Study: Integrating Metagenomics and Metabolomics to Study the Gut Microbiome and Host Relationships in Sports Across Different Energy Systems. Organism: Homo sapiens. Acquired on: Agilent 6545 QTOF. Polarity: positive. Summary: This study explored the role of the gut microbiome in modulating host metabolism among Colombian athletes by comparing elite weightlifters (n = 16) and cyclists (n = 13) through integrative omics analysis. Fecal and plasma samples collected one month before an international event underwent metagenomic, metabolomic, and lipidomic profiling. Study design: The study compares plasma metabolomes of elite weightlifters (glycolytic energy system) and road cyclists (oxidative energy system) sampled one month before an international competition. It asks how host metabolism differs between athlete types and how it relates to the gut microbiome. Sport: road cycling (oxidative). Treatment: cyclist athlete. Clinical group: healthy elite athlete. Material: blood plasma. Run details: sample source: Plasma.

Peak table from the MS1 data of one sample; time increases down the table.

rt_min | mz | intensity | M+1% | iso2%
16.98 | 857.589 | 2.1e3 | - | -
16.98 | 850.563 | 2.0e3 | - | -
16.98 | 898.610 | 1.9e3 | - | -
16.98 | 856.716 | 1.8e3 | - | -
17.00 | 436.400 | 6.9e3 | - | -
17.00 | 593.477 | 6.6e3 | - | -
17.00 | 896.452 | 6.6e3 | - | -
17.00 | 284.332 | 6.6e3 | - | -
17.00 | 584.474 | 6.3e3 | - | -
17.00 | 463.400 | 5.9e3 | - | -
17.00 | 547.436 | 5.0e3 | - | -
17.00 | 615.458 | 4.8e3 | 57 | -
17.00 | 701.411 | 4.2e3 | - | -
17.00 | 485.383 | 2.5e3 | - | -
17.00 | 195.123 | 2.3e3 | - | -
17.00 | 766.686 | 2.3e3 | - | -
17.00 | 435.363 | 2.2e3 | - | -
17.00 | 998.290 | 2.2e3 | - | -
17.00 | 691.367 | 2.0e3 | - | -
17.00 | 1046.793 | 1.9e3 | 102 | -
17.00 | 850.610 | 1.7e3 | - | -
17.01 | 456.348 | 6.4e3 | 39 | -
17.01 | 305.304 | 5.6e3 | - | -
17.01 | 688.501 | 4.3e3 | - | -
17.01 | 693.456 | 4.2e3 | - | -
17.01 | 107.049 | 4.0e3 | - | -
17.01 | 710.519 | 2.7e3 | - | -
17.01 | 1073.309 | 2.0e3 | - | -
17.01 | 736.542 | 1.7e3 | - | -
17.01 | 589.439 | 1.7e3 | - | -
17.01 | 792.672 | 1.6e3 | - | -
17.03 | 859.499 | 6.0e3 | - | -
17.03 | 498.401 | 4.4e3 | - | -
17.03 | 454.374 | 3.1e3 | - | -
17.03 | 778.585 | 2.2e3 | - | -
17.03 | 898.647 | 2.0e3 | - | -
17.03 | 548.470 | 1.8e3 | - | -
17.03 | 586.479 | 1.8e3 | - | -
17.03 | 911.522 | 1.6e3 | - | -
17.05 | 98.984 | 6.8e3 | - | -
17.05 | 862.629 | 6.5e3 | 47 | -
17.05 | 840.486 | 5.6e3 | - | -
17.05 | 628.501 | 5.5e3 | 43 | -
17.05 | 525.393 | 2.9e3 | - | -
17.05 | 399.251 | 2.8e3 | - | -
17.05 | 356.071 | 2.8e3 | - | -
17.05 | 884.609 | 2.7e3 | - | -
17.05 | 694.547 | 2.4e3 | - | -
17.05 | 884.640 | 1.6e3 | - | -
17.05 | 890.498 | 1.5e3 | - | -
17.06 | 177.055 | 7.2e3 | - | -
17.06 | 549.410 | 6.5e3 | - | -
17.06 | 431.353 | 6.3e3 | - | -
17.06 | 541.367 | 4.1e3 | - | -
17.06 | 149.059 | 3.9e3 | - | -
17.06 | 502.375 | 3.6e3 | - | -
17.06 | 121.063 | 3.6e3 | - | -
17.06 | 163.112 | 3.4e3 | - | -
17.06 | 608.394 | 3.4e3 | - | -
17.06 | 577.516 | 3.0e3 | - | -
17.06 | 696.615 | 2.9e3 | - | -
17.06 | 842.495 | 1.9e3 | - | -
17.08 | 564.398 | 8.3e3 | - | -
17.08 | 672.527 | 4.1e3 | - | -
17.08 | 633.452 | 3.9e3 | - | -
17.08 | 435.352 | 2.3e3 | - | -
17.08 | 227.201 | 2.0e3 | - | -
17.08 | 519.402 | 1.8e3 | - | -
17.10 | 993.756 | 4.3e3 | - | -
17.10 | 898.663 | 2.2e3 | - | -
17.10 | 687.195 | 2.0e3 | - | -
17.11 | 605.236 | 7.3e3 | - | -
17.11 | 295.108 | 7.2e3 | - | -
17.11 | 255.113 | 6.3e3 | - | -
17.11 | 1070.718 | 6.0e3 | - | -
17.11 | 631.165 | 5.5e3 | - | -
17.11 | 606.244 | 4.7e3 | - | -
17.11 | 667.185 | 4.0e3 | - | -
17.11 | 637.160 | 2.9e3 | - | -
17.11 | 868.965 | 2.6e3 | 109 | -
17.11 | 599.250 | 2.6e3 | - | -
17.11 | 298.380 | 2.4e3 | - | -
17.11 | 642.154 | 2.1e3 | - | -
17.11 | 922.771 | 2.1e3 | - | -
17.11 | 557.414 | 1.8e3 | - | -
17.13 | 577.127 | 3.4e3 | - | -
17.13 | 716.557 | 3.3e3 | - | -
17.13 | 285.335 | 1.6e3 | - | -
17.15 | 489.414 | 3.2e3 | - | -
17.15 | 721.558 | 2.3e3 | - | -
17.15 | 840.634 | 2.0e3 | - | -
17.16 | 445.389 | 6.6e3 | - | -
17.16 | 462.416 | 6.1e3 | - | -
17.16 | 859.604 | 2.5e3 | - | -
17.16 | 754.578 | 2.4e3 | - | -
17.16 | 212.238 | 2.4e3 | - | -
17.16 | 849.552 | 2.2e3 | - | -
17.16 | 767.656 | 2.1e3 | - | -
17.16 | 357.068 | 2.1e3 | - | -
17.18 | 575.467 | 8.2e3 | 50 | -
17.18 | 830.567 | 7.8e3 | - | -
17.18 | 401.363 | 6.1e3 | - | -
17.18 | 279.232 | 5.5e3 | - | -
17.18 | 553.484 | 4.6e3 | - | -
17.18 | 221.084 | 3.8e3 | - | -
17.18 | 557.457 | 3.6e3 | - | -
17.18 | 271.319 | 3.3e3 | - | -
17.18 | 814.574 | 3.1e3 | - | -
17.18 | 824.650 | 2.9e3 | 63 | -
17.18 | 535.473 | 2.9e3 | - | -
17.18 | 816.624 | 2.8e3 | - | -
17.18 | 505.426 | 2.8e3 | - | -
17.18 | 835.658 | 2.7e3 | - | -
17.18 | 695.507 | 2.7e3 | - | -
17.18 | 826.556 | 2.6e3 | - | -
17.18 | 824.610 | 2.5e3 | - | -
17.18 | 765.593 | 2.5e3 | - | -
17.18 | 1067.647 | 2.5e3 | - | -
17.18 | 816.643 | 2.4e3 | - | -
17.18 | 420.319 | 2.4e3 | - | -
17.18 | 830.616 | 2.3e3 | - | -
17.18 | 797.676 | 2.3e3 | - | -
17.18 | 599.464 | 2.1e3 | - | -
17.20 | 565.405 | 8.0e3 | - | -
17.20 | 888.803 | 6.9e3 | 57 | -
17.20 | 822.634 | 6.4e3 | - | -
17.20 | 564.398 | 6.3e3 | - | -
17.20 | 751.572 | 4.6e3 | - | -
17.20 | 597.450 | 4.2e3 | 46 | -
17.20 | 950.478 | 3.9e3 | 41 | -
17.20 | 523.439 | 2.8e3 | - | -
17.20 | 383.331 | 2.8e3 | - | -
17.20 | 441.298 | 2.6e3 | - | -
17.20 | 626.217 | 2.4e3 | - | -
17.20 | 774.546 | 2.3e3 | - | -
17.20 | 823.605 | 2.3e3 | - | -
17.20 | 467.372 | 2.0e3 | - | -
17.20 | 372.103 | 2.0e3 | - | -
17.20 | 800.541 | 2.0e3 | - | -
17.20 | 918.812 | 1.9e3 | - | -
17.20 | 576.502 | 1.7e3 | - | -
17.20 | 779.573 | 1.6e3 | - | -
17.20 | 902.463 | 1.6e3 | - | -
17.21 | 932.508 | 3.9e3 | 60 | -
17.21 | 900.802 | 3.1e3 | - | -
17.21 | 575.501 | 2.4e3 | - | -
17.21 | 829.608 | 2.2e3 | - | -
17.21 | 928.478 | 2.2e3 | - | -
17.21 | 828.607 | 2.1e3 | - | -
17.21 | 584.427 | 2.1e3 | - | -
17.21 | 578.127 | 1.9e3 | - | -
17.21 | 704.623 | 1.9e3 | - | -
17.23 | 848.772 | 4.5e3 | 74 | -
17.23 | 898.462 | 3.4e3 | - | -
17.23 | 1056.283 | 3.4e3 | 86 | -
17.23 | 883.976 | 2.4e3 | - | -
17.23 | 135.117 | 2.3e3 | - | -
17.23 | 796.737 | 1.9e3 | - | -
17.23 | 559.516 | 1.9e3 | - | -
17.23 | 717.563 | 1.7e3 | - | -
17.25 | 537.536 | 6.5e3 | 52 | -
17.25 | 559.473 | 4.1e3 | - | -
17.25 | 794.725 | 2.6e3 | - | -
17.25 | 584.474 | 2.5e3 | - | -
17.25 | 923.772 | 2.3e3 | - | -
17.25 | 435.348 | 2.2e3 | - | -
17.25 | 614.537 | 2.2e3 | - | -
17.25 | 597.503 | 2.1e3 | - | -
17.25 | 600.468 | 2.0e3 | - | -
17.25 | 801.681 | 1.8e3 | - | -
17.25 | 888.486 | 1.6e3 | - | -
17.26 | 542.427 | 4.5e3 | - | -
17.26 | 721.573 | 1.9e3 | - | -
17.26 | 769.718 | 1.8e3 | - | -
17.26 | 719.539 | 1.8e3 | - | -
17.26 | 912.991 | 1.7e3 | - | -
17.28 | 563.468 | 7.9e3 | 47 | -
17.28 | 429.374 | 5.3e3 | - | -
17.28 | 992.752 | 4.4e3 | 110 | -
17.28 | 758.223 | 4.3e3 | - | -
17.28 | 841.488 | 3.5e3 | - | -
17.28 | 874.786 | 3.0e3 | - | -
17.28 | 445.369 | 2.7e3 | - | -
17.28 | 868.513 | 2.6e3 | - | -
17.28 | 283.264 | 2.4e3 | - | -
17.28 | 878.481 | 2.3e3 | - | -
17.28 | 740.640 | 2.3e3 | - | -
17.28 | 631.483 | 2.2e3 | - | -
17.28 | 587.455 | 1.9e3 | - | -
17.28 | 1055.298 | 1.9e3 | - | -
17.28 | 898.786 | 1.5e3 | - | -
17.29 | 949.470 | 4.9e3 | - | -
17.29 | 886.525 | 3.4e3 | 63 | -
17.29 | 866.501 | 3.2e3 | - | -
17.29 | 924.481 | 2.9e3 | - | -
17.29 | 754.657 | 2.4e3 | - | -
17.29 | 883.305 | 2.2e3 | - | -
17.29 | 890.498 | 2.0e3 | - | -
17.29 | 393.320 | 1.8e3 | - | -
17.29 | 977.497 | 1.6e3 | - | -
